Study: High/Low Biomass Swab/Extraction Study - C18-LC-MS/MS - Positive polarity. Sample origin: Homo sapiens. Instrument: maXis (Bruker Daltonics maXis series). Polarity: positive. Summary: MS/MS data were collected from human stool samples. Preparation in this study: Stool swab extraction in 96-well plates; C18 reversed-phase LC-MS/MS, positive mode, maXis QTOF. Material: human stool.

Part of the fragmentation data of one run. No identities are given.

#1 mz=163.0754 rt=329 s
30-100%:
86.9426 / 105.0314 / 107.0528 / 163.0774
5-30%:
99.0438 / 132.1489 / 135.0906 / 146.0665 / 149.0588

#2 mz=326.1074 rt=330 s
30-100%:
105.0337 / 149.0598 / 326.1086
5-30%:
98.9250 / 111.0828 / 135.0836 / 150.0618 / 207.0484 / 291.1939 / 309.2386

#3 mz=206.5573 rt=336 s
30-100%:
105.0337 / 195.0483
5-30%:
106.0387 / 160.9904 / 179.0012 / 197.0114 / 204.0545
0-5%:
83.0839 / 107.0414 / 153.0932

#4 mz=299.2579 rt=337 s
30-100%:
83.0835 / 107.0876 / 123.1162 / 139.1131 / 183.1363 / 245.2276 / 279.2344 / 280.2358 / 283.1896 / 299.2550

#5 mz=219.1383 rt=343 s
30-100%:
105.0342 / 178.1099 / 187.1181 / 195.0486 / 196.1211 / 205.1273
5-30%:
178.9994 / 196.1856 / 204.0528 / 207.0555

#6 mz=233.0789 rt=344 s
30-100%:
233.0812
5-30%:
146.1024 / 147.0484 / 172.0979 / 174.0975 / 179.0004 / 205.1908 / 210.1213 / 223.1044 / 225.0943

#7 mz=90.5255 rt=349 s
30-100%:
79.0210 / 88.0234

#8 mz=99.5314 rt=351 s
30-100%:
81.0702 / 88.0174 / 97.0260
5-30%:
81.1078

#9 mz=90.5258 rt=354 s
30-100%:
79.0152 / 88.0249

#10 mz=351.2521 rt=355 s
30-100%:
95.0869 / 109.1052 / 111.0410 / 161.1018 / 165.0915 / 181.0252 / 262.1157 / 277.2141 / 299.2310 / 335.2770

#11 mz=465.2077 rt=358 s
30-100%:
383.1710 / 401.1672 / 419.1765 / 420.1800 / 437.1896 / 442.1930 / 443.1873 / 458.1741 / 460.2021 / 463.3087

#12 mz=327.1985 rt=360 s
30-100%:
91.0541 / 149.0593 / 163.0744 / 171.0098 / 213.0551 / 235.2069 / 270.1132 / 327.1995
5-30%:
159.0124 / 267.2714

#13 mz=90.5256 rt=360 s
30-100%:
79.0169 / 88.0209

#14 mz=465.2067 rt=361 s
30-100%:
107.0835 / 177.1154 / 277.2140 / 365.1462 / 401.1610 / 420.1800 / 424.1732 / 437.1911 / 440.1569 / 442.1902

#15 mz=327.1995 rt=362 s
30-100%:
159.0142 / 251.0735 / 327.1976
5-30%:
125.1009 / 163.0712 / 185.0265 / 203.1030 / 227.1035 / 254.1970 / 307.2306

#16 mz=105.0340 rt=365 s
30-100%:
105.0343
5-30%:
95.0542

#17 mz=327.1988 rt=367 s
30-100%:
171.0111 / 185.0269 / 327.2000
5-30%:
105.0713 / 179.1815 / 194.1206 / 207.1761 / 254.1557 / 263.2339 / 303.1621

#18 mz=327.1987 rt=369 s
30-100%:
105.0340 / 123.0819 / 154.1258 / 233.0898 / 265.1923 / 268.1142 / 292.0896 / 303.1563 / 325.3315 / 327.1966

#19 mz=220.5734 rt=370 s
30-100%:
105.0343 / 160.9917 / 197.0136 / 209.0656
5-30%:
127.0611 / 163.0736 / 179.0027 / 210.0677 / 212.8134 / 215.0248

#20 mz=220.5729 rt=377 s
30-100%:
105.0340 / 106.0369 / 160.9906 / 163.0759 / 164.0788 / 179.0023 / 197.0107 / 209.0653 / 215.0247 / 218.0708

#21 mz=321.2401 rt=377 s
30-100%:
321.2391
5-30%:
95.0848 / 137.0946 / 147.1137 / 153.1254 / 165.1239 / 245.2268 / 263.2378 / 264.2404 / 281.2493

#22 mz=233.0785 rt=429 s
30-100%:
172.0964 / 233.0791
5-30%:
130.0955 / 179.0059 / 180.1195 / 182.8085 / 188.0770 / 209.0652

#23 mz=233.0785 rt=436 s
30-100%:
233.0793
5-30%:
87.0438 / 156.9997 / 172.0977 / 174.1027 / 204.1043
0-5%:
178.1237 / 190.1164 / 197.0734

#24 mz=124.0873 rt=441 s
30-100%:
124.0876
0-5%:
94.0703

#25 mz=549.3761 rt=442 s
30-100%:
549.3752
5-30%:
337.1060 / 381.1929 / 546.4136
0-5%:
89.0596 / 338.1523 / 421.2180 / 546.8439 / 547.3583 / 547.4011

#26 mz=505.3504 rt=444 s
30-100%:
505.3507
0-5%:
121.0646 / 209.1257 / 257.1951 / 377.1977 / 409.1024 / 412.3258 / 486.3909 / 502.3843 / 503.3327

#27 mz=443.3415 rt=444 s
30-100%:
109.1012 / 135.1439 / 146.1075 / 191.1818 / 304.2769 / 347.2539 / 353.2481 / 425.3381 / 427.3427 / 441.3193

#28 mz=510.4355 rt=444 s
30-100%:
133.0865 / 183.1071 / 222.1275 / 241.1784 / 254.0988 / 283.1747 / 342.2188 / 417.2495 / 493.4174 / 508.3680

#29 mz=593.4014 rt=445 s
30-100%:
411.3611 / 412.3633 / 593.4014
5-30%:
337.1083 / 413.3720 / 465.2451 / 590.4376 / 591.3917 / 591.4094 / 591.4258

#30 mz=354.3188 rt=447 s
30-100%:
77.0087 / 80.9611 / 95.0872 / 97.1030 / 99.0637 / 127.1059 / 331.3019 / 332.3085 / 333.2997 / 354.3152

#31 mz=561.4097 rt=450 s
30-100%:
108.0861 / 117.0912 / 137.1034 / 166.1244 / 175.1319 / 176.1393 / 233.1715 / 523.4029 / 559.3628 / 559.4164

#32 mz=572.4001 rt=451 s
30-100%:
117.0910 / 186.1215 / 244.1691 / 261.1116 / 273.1805 / 337.1043 / 569.4071 / 570.3889 / 570.4276 / 570.4617

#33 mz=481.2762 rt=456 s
30-100%:
207.0991 / 481.2776
5-30%:
275.1654 / 403.3106 / 425.2028 / 426.2066 / 458.9637 / 463.3271 / 479.2636 / 479.3513

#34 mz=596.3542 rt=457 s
30-100%:
180.9899 / 216.9881 / 234.9977 / 262.9975 / 319.0586 / 579.3317 / 580.3292
5-30%:
291.0697 / 365.1326 / 505.2599

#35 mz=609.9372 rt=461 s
30-100%:
117.0895 / 216.1472 / 244.1690 / 268.1172 / 273.1892 / 283.2627 / 365.1297 / 505.3461 / 601.9216 / 609.9385

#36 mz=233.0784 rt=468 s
30-100%:
233.0791
5-30%:
99.0596 / 101.0663 / 130.0841 / 150.1069 / 159.0994 / 172.0971 / 192.1533 / 204.1470 / 223.7958

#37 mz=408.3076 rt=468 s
30-100%:
150.0869 / 221.1775 / 250.1780 / 251.1819 / 283.2615
5-30%:
95.0349 / 178.1185 / 235.2133 / 236.1656 / 266.1697

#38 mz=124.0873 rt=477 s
30-100%:
124.0874
0-5%:
107.0611

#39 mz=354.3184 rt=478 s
30-100%:
181.1986 / 331.3047 / 354.3191
5-30%:
99.1151 / 101.0404 / 127.0906 / 159.1246 / 313.2882 / 318.3180 / 331.3402

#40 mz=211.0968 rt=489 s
30-100%:
105.0298 / 109.0970 / 146.0425 / 149.0628 / 150.0655 / 151.1293 / 152.0987 / 152.1159 / 153.0541 / 153.0922

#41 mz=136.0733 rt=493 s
30-100%:
136.0732
5-30%:
120.0516

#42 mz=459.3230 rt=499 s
30-100%:
457.3609 / 459.3224
5-30%:
97.0300 / 139.1156 / 190.1687 / 238.0730 / 287.2408 / 416.8799 / 439.3661 / 457.3103

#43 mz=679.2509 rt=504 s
30-100%:
365.1369
5-30%:
115.0743 / 117.0919 / 184.8994 / 337.1053 / 338.1060 / 367.1345 / 495.2785 / 607.3883 / 677.4981

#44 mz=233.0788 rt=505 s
30-100%:
233.0775
5-30%:
86.0956 / 124.0867 / 148.0943 / 149.0686 / 150.0586 / 172.0941 / 173.1054 / 175.1222 / 191.1047

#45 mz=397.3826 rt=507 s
30-100%:
174.9960 / 200.1275 / 201.1696 / 203.1852 / 231.2237 / 261.2592 / 361.3503 / 367.2015 / 395.3936 / 397.3842

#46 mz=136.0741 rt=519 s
30-100%:
94.0644 / 120.0429 / 136.0752
5-30%:
117.9652

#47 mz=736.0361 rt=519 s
30-100%:
108.0862 / 115.0809 / 117.0901 / 175.1308 / 204.1543 / 233.1751 / 291.2128 / 337.1048 / 425.3072 / 733.5027

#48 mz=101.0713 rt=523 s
30-100%:
100.0854 / 101.0690 / 101.1063
5-30%:
100.1072

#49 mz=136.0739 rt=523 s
30-100%:
101.9477 / 110.0689 / 117.9652 / 136.0770
5-30%:
94.0046 / 119.0582
0-5%:
122.8320

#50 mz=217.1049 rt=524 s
30-100%:
217.1055
5-30%:
81.0918 / 101.0584 / 144.1029 / 150.0802 / 175.1039 / 176.0761 / 190.1085 / 192.9701 / 201.1077

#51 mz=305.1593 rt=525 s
30-100%:
303.1475 / 305.1594
5-30%:
124.0868 / 234.0775 / 238.0762 / 246.1845 / 251.1695 / 261.1416 / 287.2410 / 289.2661

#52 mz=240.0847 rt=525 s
30-100%:
158.0828 / 172.0965 / 240.0826
5-30%:
105.0321 / 137.0993 / 157.0822 / 157.9855 / 159.0859 / 164.0731 / 186.2222

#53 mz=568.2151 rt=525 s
30-100%:
254.1023 / 337.1060
5-30%:
186.1110 / 240.0806 / 286.7156 / 307.2564 / 338.1133 / 395.2003 / 397.1987 / 564.9324

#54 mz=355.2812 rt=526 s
30-100%:
353.3522 / 355.2827
5-30%:
104.0787 / 123.1256 / 133.0809 / 189.1217 / 239.1541 / 240.2376 / 309.1831 / 337.3920

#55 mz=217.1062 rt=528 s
30-100%:
217.1065
5-30%:
82.9446 / 106.0370 / 121.0755 / 123.0877 / 144.1005 / 151.1073 / 158.0825 / 177.0932 / 215.0816

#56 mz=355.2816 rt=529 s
30-100%:
355.2821
5-30%:
93.0721 / 111.0788 / 122.1038 / 168.1344 / 332.3096 / 337.3300 / 353.1850 / 353.3521 / 353.4163

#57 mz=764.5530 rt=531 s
30-100%:
101.0970 / 108.0850 / 115.0760 / 117.0919 / 157.1219 / 175.1340 / 204.1498 / 233.1756 / 234.1798 / 291.2164

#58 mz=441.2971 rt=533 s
30-100%:
441.2997
5-30%:
95.0876 / 129.1027 / 149.1343 / 192.9095 / 239.0283 / 239.1574 / 285.1793 / 439.2373 / 439.3601

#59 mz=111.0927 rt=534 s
30-100%:
111.0654 / 111.0919
5-30%:
110.0688 / 110.0736 / 110.0820

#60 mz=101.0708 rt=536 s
30-100%:
100.0893 / 101.0710

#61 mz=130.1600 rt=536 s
30-100%:
88.0510 / 93.9372 / 114.0954 / 130.1587

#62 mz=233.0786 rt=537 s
30-100%:
233.0790
5-30%:
130.0865 / 172.0994 / 190.9004
0-5%:
87.0474 / 116.9568 / 131.0884 / 135.0538 / 162.1003 / 166.1014

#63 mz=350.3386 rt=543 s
30-100%:
350.3423
5-30%:
90.9759 / 112.0488 / 151.0993 / 175.1458 / 177.0110 / 184.1657 / 228.2163 / 233.0806 / 333.2921

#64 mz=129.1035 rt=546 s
30-100%:
129.1027
5-30%:
87.0410

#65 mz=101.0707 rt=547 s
30-100%:
101.0712
5-30%:
99.5293

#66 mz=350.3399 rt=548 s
30-100%:
350.3421
5-30%:
109.0990 / 113.1354 / 134.0873 / 149.9827 / 227.0915 / 240.2067 / 248.1066 / 304.3254 / 321.3365

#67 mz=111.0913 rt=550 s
30-100%:
111.0911
5-30%:
100.0196

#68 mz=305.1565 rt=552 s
30-100%:
305.1594
5-30%:
80.9468 / 86.0974 / 143.0831 / 162.0849 / 184.1846 / 189.0598 / 238.0821 / 251.1598 / 281.9013

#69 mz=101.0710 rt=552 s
30-100%:
101.0706
5-30%:
82.9396 / 83.6722
0-5%:
85.1371

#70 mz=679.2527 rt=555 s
30-100%:
337.1061 / 365.1348
5-30%:
272.1991 / 338.1089 / 366.1437 / 367.1499 / 368.2044 / 496.8219 / 653.4395 / 676.4835

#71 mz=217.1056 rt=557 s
30-100%:
217.1052
5-30%:
80.9462 / 90.9804 / 101.0585 / 132.0761 / 158.0807 / 160.0818 / 175.0936 / 200.0970 / 201.1220

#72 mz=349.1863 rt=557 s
30-100%:
349.1884
5-30%:
80.9477 / 152.1015 / 184.0933 / 184.2066 / 212.0978 / 233.0781 / 240.1887 / 266.2104 / 307.8112

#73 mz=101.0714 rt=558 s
30-100%:
101.0727
5-30%:
82.9355 / 90.0435

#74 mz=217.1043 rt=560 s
30-100%:
217.1059
5-30%:
82.9481 / 90.9750 / 122.0707 / 144.1028 / 148.9836 / 158.0828 / 158.9615 / 162.1989 / 201.0849

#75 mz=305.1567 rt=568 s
30-100%:
305.1541
5-30%:
80.9521 / 96.9242 / 162.9087 / 192.1450 / 197.1014 / 277.1613 / 288.0668 / 289.1409 / 303.1492

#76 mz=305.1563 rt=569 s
30-100%:
305.1600
5-30%:
80.9449 / 162.9004 / 204.1696 / 219.1828 / 222.1036 / 232.1163 / 243.1056 / 248.1377 / 303.1359

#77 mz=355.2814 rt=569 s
30-100%:
355.2819
5-30%:
189.0816 / 205.1053 / 212.1349 / 234.9175 / 274.1178 / 277.3035 / 287.0789 / 313.1739 / 353.3534

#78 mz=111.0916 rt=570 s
30-100%:
111.0914
5-30%:
110.0797 / 111.0587 / 111.0648

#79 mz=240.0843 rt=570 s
30-100%:
105.0330 / 127.0968 / 142.1594 / 163.0736 / 169.2058 / 172.0963 / 187.1292 / 195.1023 / 198.2166 / 240.0830

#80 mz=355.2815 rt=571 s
30-100%:
355.2819
5-30%:
157.1344 / 198.0936 / 198.1552 / 219.0741 / 219.9283 / 255.1266 / 297.1559 / 310.3061 / 353.3588

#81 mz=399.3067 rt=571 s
30-100%:
190.9023 / 399.3068
5-30%:
89.0520 / 164.0017 / 189.1009 / 239.0556 / 254.1016 / 292.1814 / 359.2972 / 380.2110

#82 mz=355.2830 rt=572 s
30-100%:
355.2814
5-30%:
101.0703 / 128.1525 / 162.9974 / 218.9151 / 268.2062 / 301.0633 / 310.2814 / 353.3524 / 353.4159

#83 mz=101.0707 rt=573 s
30-100%:
101.0719

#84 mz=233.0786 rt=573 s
30-100%:
233.0794
5-30%:
87.0445 / 105.0687 / 120.9836 / 172.0961 / 190.9059 / 191.9026 / 204.9005 / 205.1482 / 231.1210

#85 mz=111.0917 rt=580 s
30-100%:
111.0916
5-30%:
97.0065

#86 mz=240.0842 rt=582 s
30-100%:
89.0613 / 159.0868 / 163.0826 / 172.0978 / 221.1240 / 240.0836
5-30%:
105.0361 / 140.0716 / 176.1155 / 181.0733

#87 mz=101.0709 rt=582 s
30-100%:
101.0709
5-30%:
81.8706

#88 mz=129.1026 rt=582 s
30-100%:
129.1025
5-30%:
121.0120

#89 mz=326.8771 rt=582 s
30-100%:
90.9798 / 183.1069 / 325.1983 / 325.2759 / 325.3216
5-30%:
158.9683 / 211.1140 / 248.2568 / 258.8331 / 282.2720

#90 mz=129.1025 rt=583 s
30-100%:
129.1027
5-30%:
77.1029

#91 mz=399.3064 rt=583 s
30-100%:
399.3121
5-30%:
136.0862 / 177.0509 / 262.9502 / 271.1930 / 338.1118 / 345.2302 / 397.2837 / 397.2992 / 397.4015

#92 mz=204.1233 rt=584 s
30-100%:
101.0611 / 130.0821 / 148.0581 / 162.9037 / 187.0614 / 204.1264
5-30%:
111.0913 / 132.0987 / 144.1064 / 162.9976

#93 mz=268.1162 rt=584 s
30-100%:
172.0978 / 186.1132 / 268.1190
5-30%:
87.0414 / 95.0465 / 101.0603 / 172.0497 / 184.0957 / 208.0952 / 218.1629

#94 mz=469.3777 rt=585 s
30-100%:
469.3784
5-30%:
104.9730 / 148.0678 / 162.9925 / 186.9119 / 287.1762 / 345.2413 / 407.2506 / 426.8149 / 467.3503

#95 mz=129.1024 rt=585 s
30-100%:
129.1023
5-30%:
114.0954

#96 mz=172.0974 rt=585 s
30-100%:
87.0434 / 109.1094 / 121.9061 / 172.0995

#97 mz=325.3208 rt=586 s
30-100%:
158.9650 / 267.2002 / 325.3246
5-30%:
90.9780 / 150.0265 / 166.0885 / 208.9099 / 267.0865 / 280.9542 / 323.1804

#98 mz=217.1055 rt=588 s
30-100%:
80.9485 / 82.9411 / 89.0183 / 90.9742 / 115.0511 / 148.9766 / 160.0968 / 164.1191 / 176.0843 / 188.0828

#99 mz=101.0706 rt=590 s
30-100%:
75.1411 / 101.0720

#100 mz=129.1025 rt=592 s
30-100%:
129.1029
0-5%:
106.8678

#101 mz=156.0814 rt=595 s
30-100%:
156.0812
5-30%:
96.0807 / 97.0791 / 97.1026 / 137.1065
0-5%:
136.9598

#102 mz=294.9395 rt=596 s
30-100%:
90.9754 / 158.9648 / 226.9527
5-30%:
97.1044 / 183.0720 / 202.1804 / 208.1205 / 226.9957 / 237.0985 / 250.8733

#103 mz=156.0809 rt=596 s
30-100%:
156.0820
5-30%:
97.0666 / 113.1037 / 125.0965

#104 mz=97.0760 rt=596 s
30-100%:
97.0766
0-5%:
80.4022

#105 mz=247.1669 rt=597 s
30-100%:
124.0861 / 206.1441 / 247.1637
5-30%:
125.0922 / 135.0677 / 169.1026 / 178.0126 / 186.1150 / 189.1202 / 190.1387

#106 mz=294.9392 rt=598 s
30-100%:
80.8932 / 90.9760 / 158.9655 / 172.0863 / 173.0841 / 176.1395 / 181.0628 / 226.9556 / 235.0825 / 251.1003

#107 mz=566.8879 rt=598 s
30-100%:
337.1057
5-30%:
172.0951 / 212.1179 / 251.1286 / 266.0350 / 337.1476 / 365.1399 / 423.4210 / 555.3710 / 564.7057

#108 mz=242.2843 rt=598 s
30-100%:
105.0322 / 161.0818 / 186.2206 / 242.2871
5-30%:
136.1141 / 191.1406 / 198.1302 / 200.0293 / 214.1293 / 221.1095

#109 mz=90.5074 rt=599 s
30-100%:
78.9976 / 79.0174 / 79.9976 / 88.0056 / 88.0228 / 88.9998
5-30%:
79.0336 / 87.0020

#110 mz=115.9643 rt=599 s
30-100%:
115.9647
5-30%:
74.9371 / 92.0417 / 92.9454 / 97.9528 / 98.9600 / 98.9866 / 106.9522 / 113.9660

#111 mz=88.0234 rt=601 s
30-100%:
86.0071 / 86.0256 / 88.0220
5-30%:
74.9344 / 82.9971 / 83.9963
